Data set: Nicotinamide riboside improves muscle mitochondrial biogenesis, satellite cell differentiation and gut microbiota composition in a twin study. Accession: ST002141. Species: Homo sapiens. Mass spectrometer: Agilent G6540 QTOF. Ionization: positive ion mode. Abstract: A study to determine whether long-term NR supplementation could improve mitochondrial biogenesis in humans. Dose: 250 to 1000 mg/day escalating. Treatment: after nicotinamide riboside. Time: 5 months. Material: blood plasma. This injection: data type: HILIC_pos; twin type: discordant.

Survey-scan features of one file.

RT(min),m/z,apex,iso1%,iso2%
11.33,244.264,4.4e2,-,-
11.33,309.227,4.3e2,-,-
11.33,280.259,3.8e2,-,-
11.34,122.081,1.1e3,-,-
11.34,760.581,4.9e2,-,-
11.34,153.138,4.4e2,-,-
11.34,421.351,4.2e2,-,-
11.34,199.183,4.2e2,-,-
11.35,213.141,7.8e2,-,-
11.35,157.131,6.8e2,-,-
11.35,195.185,6.6e2,-,-
11.35,228.229,4.3e2,-,-
11.37,172.170,5.1e2,-,-
11.37,402.359,4.9e2,-,-
11.37,129.101,4.5e2,-,-
11.37,572.457,4.0e2,-,-
11.38,378.322,8.9e2,-,-
11.38,316.321,8.7e2,-,-
11.38,322.287,8.2e2,-,-
11.39,347.313,5.0e2,-,-
11.40,235.133,5.4e2,-,-
11.40,349.293,4.5e2,-,-
11.40,629.503,4.4e2,-,-
11.40,272.259,4.4e2,-,-
11.40,300.290,4.1e2,-,-
11.40,311.186,4.0e2,-,-
11.41,410.346,5.7e2,-,-
11.41,319.284,5.1e2,-,-
11.41,577.363,4.0e2,-,-
11.41,396.361,4.0e2,-,-
11.42,672.527,7.1e2,-,-
11.42,256.172,5.3e2,-,-
11.42,379.324,4.1e2,-,-
11.42,167.153,4.1e2,-,-
11.42,237.170,4.0e2,-,-
11.43,388.252,6.2e2,-,-
11.43,258.224,4.2e2,-,-
11.44,334.310,7.3e2,-,-
11.44,209.164,6.8e2,-,-
11.44,169.086,5.1e2,-,-
11.44,196.127,4.3e2,-,-
11.45,453.398,1.2e3,-,-
11.45,343.295,7.5e2,-,-
11.45,300.201,6.9e2,-,-
11.45,396.333,3.9e2,-,-
11.46,454.375,5.2e2,-,-
11.46,280.238,5.0e2,-,-
11.46,131.081,4.6e2,-,-
11.46,359.094,3.9e2,-,-
11.47,139.050,1.4e3,-,-
11.47,282.279,1.3e3,-,-
11.47,256.176,7.3e2,-,-
11.47,131.163,5.7e2,-,-
11.47,111.092,5.1e2,-,-
11.47,924.014,4.6e2,-,-
11.47,341.356,4.1e2,-,-
11.48,325.202,7.0e2,-,-
11.48,230.174,6.8e2,-,-
11.48,453.346,4.8e2,-,-
11.48,182.984,4.4e2,-,-
11.49,392.341,5.7e2,-,-
11.49,155.117,4.3e2,-,-
11.49,201.105,3.9e2,-,-
11.50,322.284,1.0e3,-,-
11.51,227.175,1.6e3,-,-
11.51,122.081,1.1e3,-,-
11.51,484.410,5.4e2,-,-
11.51,349.295,5.3e2,-,-
11.51,142.123,4.8e2,-,-
11.51,470.372,4.3e2,-,-
11.52,251.157,6.5e2,-,-
11.52,396.356,5.9e2,-,-
11.52,341.134,3.9e2,-,-
11.53,557.445,8.7e2,-,-
11.53,111.055,8.0e2,-,-
11.53,237.233,7.2e2,-,-
11.53,422.344,4.8e2,-,-
11.53,208.134,4.5e2,-,-
11.54,152.099,4.2e2,-,-
11.55,209.166,4.6e2,-,-
11.55,498.402,4.0e2,-,-
11.55,200.202,4.0e2,-,-
11.55,703.537,4.0e2,-,-
11.56,364.307,7.6e2,-,-
11.56,408.331,5.8e2,-,-
11.56,388.256,5.5e2,-,-
11.56,208.137,4.7e2,-,-
11.56,178.122,4.7e2,-,-
11.56,396.329,4.7e2,-,-
11.56,379.320,4.5e2,-,-
11.57,462.322,7.3e2,-,-
11.57,185.164,5.2e2,-,-
11.57,294.248,4.4e2,-,-
11.57,283.280,4.0e2,-,-
11.58,391.341,1.0e3,-,-
11.58,289.292,6.1e2,-,-
11.58,240.197,5.9e2,-,-
11.58,426.365,4.1e2,-,-
11.59,226.180,2.1e3,-,-
11.59,429.340,7.2e2,-,-
11.59,182.985,4.2e2,-,-
11.60,319.287,7.2e2,-,-
11.60,454.373,5.7e2,-,-
11.61,337.326,9.1e2,-,-
11.61,394.164,9.0e2,-,-
11.61,256.174,6.8e2,-,-
11.61,394.312,4.5e2,-,-
11.61,432.287,4.4e2,-,-
11.62,665.458,5.3e2,-,-
11.62,484.402,5.0e2,-,-
11.62,227.211,4.8e2,-,-
11.62,211.170,4.7e2,-,-
11.62,107.070,4.4e2,-,-
11.62,211.142,4.2e2,-,-
11.63,313.328,6.8e2,-,-
11.63,396.362,4.5e2,-,-
11.64,285.298,1.4e3,-,-
11.65,193.143,8.0e2,-,-
11.65,153.138,5.1e2,-,-
11.65,228.231,4.8e2,-,-
11.66,121.088,4.9e2,-,-
11.66,174.127,4.6e2,-,-
11.66,396.329,4.3e2,-,-
11.66,198.184,4.2e2,-,-
11.67,199.131,1.1e3,-,-
11.67,352.321,6.5e2,-,-
11.67,601.470,5.9e2,-,-
11.67,484.407,5.1e2,-,-
11.67,300.290,4.5e2,-,-
11.67,542.428,4.5e2,-,-
11.67,211.088,4.2e2,-,-
11.68,334.308,7.1e2,-,-
11.68,547.400,5.3e2,-,-
11.68,209.200,4.7e2,-,-
11.69,133.076,7.2e2,-,-
11.69,209.163,5.5e2,-,-
11.69,382.329,4.3e2,-,-
11.70,150.075,6.4e2,-,-
11.71,675.675,9.4e2,-,-
11.71,300.202,7.7e2,-,-
11.71,251.156,6.3e2,-,-
11.71,484.382,5.9e2,-,-
11.71,92.933,5.4e2,-,-
11.71,171.150,5.1e2,-,-
11.71,224.128,5.1e2,-,-
11.71,240.194,4.7e2,-,-
11.71,312.155,4.3e2,-,-
11.71,184.143,4.2e2,-,-
11.72,237.233,7.0e2,-,-
11.72,364.307,5.4e2,-,-
11.72,290.284,4.6e2,-,-
11.72,272.222,4.4e2,-,-
11.72,369.344,4.3e2,-,-
11.73,225.122,4.6e2,-,-
11.73,341.357,4.5e2,-,-
11.73,85.076,4.3e2,-,-
11.74,363.310,1.1e3,-,-
11.74,406.200,4.1e2,-,-
11.75,279.160,7.2e2,-,-
11.75,209.166,6.0e2,-,-
11.75,325.201,5.2e2,-,-
11.75,498.399,5.0e2,-,-
11.75,252.206,4.5e2,-,-
11.75,244.264,4.0e2,-,-
11.76,227.174,1.7e3,-,-
11.76,178.159,8.3e2,-,-
11.76,295.227,4.4e2,-,-
11.77,659.513,6.4e2,-,-
11.77,142.122,5.0e2,-,-
11.78,196.127,5.8e2,-,-
11.78,240.197,5.8e2,-,-
11.78,198.158,5.5e2,-,-
11.78,128.107,5.4e2,-,-
11.78,422.346,5.3e2,-,-
11.79,242.222,1.0e3,-,-
11.79,391.341,6.9e2,-,-
11.79,169.086,4.3e2,-,-
11.80,349.291,4.8e2,-,-
11.80,508.544,4.3e2,-,-
11.80,149.069,4.1e2,-,-
11.80,318.024,4.0e2,-,-
11.81,206.190,7.9e2,-,-
11.81,228.230,6.3e2,-,-
11.81,312.158,6.2e2,-,-
11.81,174.126,4.5e2,-,-
11.81,367.377,3.9e2,-,-
11.82,199.128,1.2e3,-,-
11.82,200.165,6.4e2,-,-
11.82,392.291,5.4e2,-,-
11.82,197.129,5.1e2,-,-
11.82,141.958,4.7e2,-,-
11.82,225.192,3.9e2,-,-
11.82,178.123,3.9e2,-,-
11.83,410.345,6.9e2,-,-
11.83,225.125,5.8e2,-,-
11.83,528.435,5.5e2,-,-
11.83,185.165,5.2e2,-,-
11.83,542.426,5.2e2,-,-
11.83,126.110,5.2e2,-,-
11.83,294.206,5.1e2,-,-
11.84,235.133,6.8e2,-,-
11.84,164.143,5.5e2,-,-
11.84,616.487,4.8e2,-,-
11.84,665.466,4.3e2,-,-
11.85,364.306,7.4e2,-,-
11.85,300.203,6.4e2,-,-
11.85,211.146,6.4e2,-,-
11.85,325.204,5.7e2,-,-
11.85,711.206,4.7e2,-,-
11.85,131.081,3.9e2,-,-
11.86,480.516,4.6e2,-,-
11.86,172.134,4.3e2,-,-
11.87,181.168,7.5e2,-,-
11.87,437.375,4.9e2,-,-
11.87,74.096,4.9e2,-,-
11.87,125.070,4.7e2,-,-
11.88,216.195,7.6e2,-,-
11.88,156.138,6.4e2,-,-
11.88,230.177,6.3e2,-,-
11.88,419.313,4.5e2,-,-
11.89,659.513,7.9e2,-,-
11.89,213.145,7.0e2,-,-
11.89,215.181,5.6e2,-,-
11.89,498.403,5.4e2,-,-
11.89,300.199,5.4e2,-,-
11.90,297.243,6.7e2,-,-
11.90,209.158,4.7e2,-,-
11.90,182.986,4.3e2,-,-
11.92,121.088,6.0e2,-,-
11.92,272.257,5.1e2,-,-
11.92,528.436,4.6e2,-,-
11.92,708.510,4.4e2,-,-
11.93,193.143,8.2e2,-,-
11.93,383.399,4.1e2,-,-
11.94,155.118,8.1e2,-,-
11.94,133.077,7.4e2,-,-
11.94,225.158,5.9e2,-,-
11.94,226.125,5.5e2,-,-
11.94,453.350,4.7e2,-,-
11.94,672.530,3.9e2,-,-
11.95,422.350,5.6e2,-,-
11.95,169.086,5.1e2,-,-
11.95,141.101,5.1e2,-,-
11.95,178.125,4.8e2,-,-
11.96,184.144,5.5e2,-,-
11.96,100.112,4.8e2,-,-
11.96,211.169,3.8e2,-,-
11.97,454.373,7.1e2,-,-
11.97,354.336,6.9e2,-,-
11.97,251.152,6.3e2,-,-
11.97,306.278,5.6e2,-,-
11.98,123.054,5.3e2,-,-
11.98,508.545,5.2e2,-,-
11.98,92.933,5.2e2,-,-
11.98,161.071,4.7e2,-,-
11.99,195.185,9.1e2,-,-
11.99,408.330,8.3e2,-,-
11.99,325.200,8.0e2,-,-
11.99,688.514,6.7e2,-,-
11.99,244.263,3.8e2,-,-
12.00,243.208,1.1e3,-,-
12.00,732.544,4.0e2,-,-
12.01,289.293,6.8e2,-,-
12.01,312.161,5.5e2,-,-
12.01,484.395,5.5e2,-,-
12.01,396.353,4.6e2,-,-
12.01,172.132,4.3e2,-,-
12.01,421.350,4.0e2,-,-
12.01,318.025,3.9e2,-,-
12.02,227.173,2.0e3,-,-
12.02,378.325,1.2e3,-,-
12.02,245.193,6.6e2,-,-
12.02,150.076,5.9e2,-,-
12.02,208.170,5.6e2,-,-
12.02,359.096,5.2e2,-,-
12.02,126.109,4.1e2,-,-
12.02,147.056,4.1e2,-,-
12.03,290.288,7.0e2,-,-
12.03,396.330,5.5e2,-,-
12.03,369.349,4.0e2,-,-
12.04,422.348,5.1e2,-,-
12.04,149.023,4.7e2,-,-
12.04,703.539,4.3e2,-,-
12.04,462.323,4.1e2,-,-
12.04,224.129,4.0e2,-,-
12.05,223.989,8.3e2,-,-
12.05,153.138,6.0e2,-,-
12.05,163.131,6.0e2,-,-
12.05,237.230,5.9e2,-,-
12.05,283.175,4.2e2,-,-
12.06,378.329,7.8e2,-,-
12.06,268.226,5.3e2,-,-
12.06,496.344,4.4e2,-,-
12.07,262.253,6.8e2,-,-
12.07,185.164,5.0e2,-,-
12.07,147.091,4.4e2,-,-
12.07,235.133,3.9e2,-,-
12.08,114.055,1.5e3,-,-
12.08,213.195,9.2e2,-,-
12.08,167.117,6.3e2,-,-
12.08,211.144,5.4e2,-,-
12.08,227.212,4.7e2,-,-
12.08,294.252,4.1e2,-,-
12.09,152.117,7.4e2,-,-
12.09,300.290,4.9e2,-,-
12.09,172.956,4.5e2,-,-
12.09,364.141,4.5e2,-,-
12.10,325.201,8.4e2,-,-
12.10,392.286,5.9e2,-,-
12.10,364.308,5.7e2,-,-
12.10,352.314,5.4e2,-,-
12.10,172.097,5.1e2,-,-
12.10,406.206,5.1e2,-,-
12.10,453.344,4.7e2,-,-
12.10,306.279,4.6e2,-,-
12.10,294.249,4.4e2,-,-
12.10,272.259,4.2e2,-,-
12.10,211.175,3.9e2,-,-
12.11,122.080,9.0e2,-,-
12.11,313.330,6.0e2,-,-
12.11,144.138,5.4e2,-,-
12.11,343.294,4.7e2,-,-
12.11,716.547,4.5e2,-,-
12.11,152.070,4.0e2,-,-
12.12,392.343,4.1e2,-,-
12.12,288.252,4.1e2,-,-
12.12,426.366,3.9e2,-,-
12.13,243.135,8.8e2,-,-
12.14,319.286,6.5e2,-,-
12.14,153.103,5.0e2,-,-
12.14,156.112,4.2e2,-,-
12.15,169.132,5.6e2,-,-
12.15,89.059,5.3e2,-,-
12.15,100.111,4.5e2,-,-
12.15,341.357,4.1e2,-,-
12.16,167.154,5.1e2,-,-
12.16,470.367,4.4e2,-,-
12.16,349.295,3.9e2,-,-
12.17,150.076,5.7e2,-,-
12.18,251.184,9.3e2,-,-
12.18,169.089,5.9e2,-,-
12.18,198.158,5.2e2,-,-
12.18,312.161,4.9e2,-,-
12.18,437.371,3.9e2,-,-
12.19,337.327,1.2e3,-,-
12.19,283.172,5.9e2,-,-
12.19,123.056,5.0e2,-,-
12.19,294.253,4.4e2,-,-
12.19,786.203,4.1e2,-,-
12.20,242.222,9.1e2,-,-
12.20,90.935,8.6e2,-,-
12.20,208.138,4.7e2,-,-
12.20,356.076,4.5e2,-,-
12.21,111.055,6.9e2,-,-
12.21,295.230,4.5e2,-,-
12.21,396.327,4.3e2,-,-
12.22,334.308,8.1e2,-,-
12.22,107.070,5.1e2,-,-
12.22,297.244,4.7e2,-,-
12.22,115.086,4.7e2,-,-
12.22,563.464,4.1e2,-,-
12.22,215.179,3.9e2,-,-
12.23,245.195,6.4e2,-,-
12.23,112.039,6.0e2,-,-
12.23,244.263,5.8e2,-,-
12.23,182.962,4.1e2,-,-
12.23,145.074,4.0e2,-,-
12.24,258.206,7.9e2,-,-
12.24,138.054,5.3e2,-,-
12.24,288.253,5.2e2,-,-
12.24,59.060,4.9e2,-,-
12.25,199.180,7.3e2,-,-
12.25,344.226,5.0e2,-,-
12.25,243.138,4.9e2,-,-
12.26,356.316,4.1e2,-,-
12.27,213.146,8.1e2,-,-
12.27,312.157,7.1e2,-,-
12.27,498.399,5.0e2,-,-
12.27,198.185,4.7e2,-,-
12.27,496.340,4.6e2,-,-
12.28,557.444,8.7e2,34,-
12.28,280.239,6.7e2,-,-
12.28,251.157,5.4e2,-,-
12.28,410.350,5.2e2,-,-
12.28,311.184,5.2e2,-,-
12.28,256.178,4.5e2,-,-
12.29,334.311,5.2e2,-,-
12.29,268.227,4.4e2,-,-
12.30,262.253,8.1e2,-,-
12.30,197.127,5.8e2,-,-
12.30,421.346,4.1e2,-,-
12.30,216.160,4.0e2,-,-
12.30,133.104,3.9e2,-,-
12.31,300.203,6.0e2,-,-
12.31,294.208,6.0e2,-,-
12.31,349.295,5.0e2,-,-
12.32,227.172,1.6e3,-,-
12.32,242.223,6.6e2,-,-
12.32,352.324,5.9e2,-,-
12.32,364.141,5.2e2,-,-
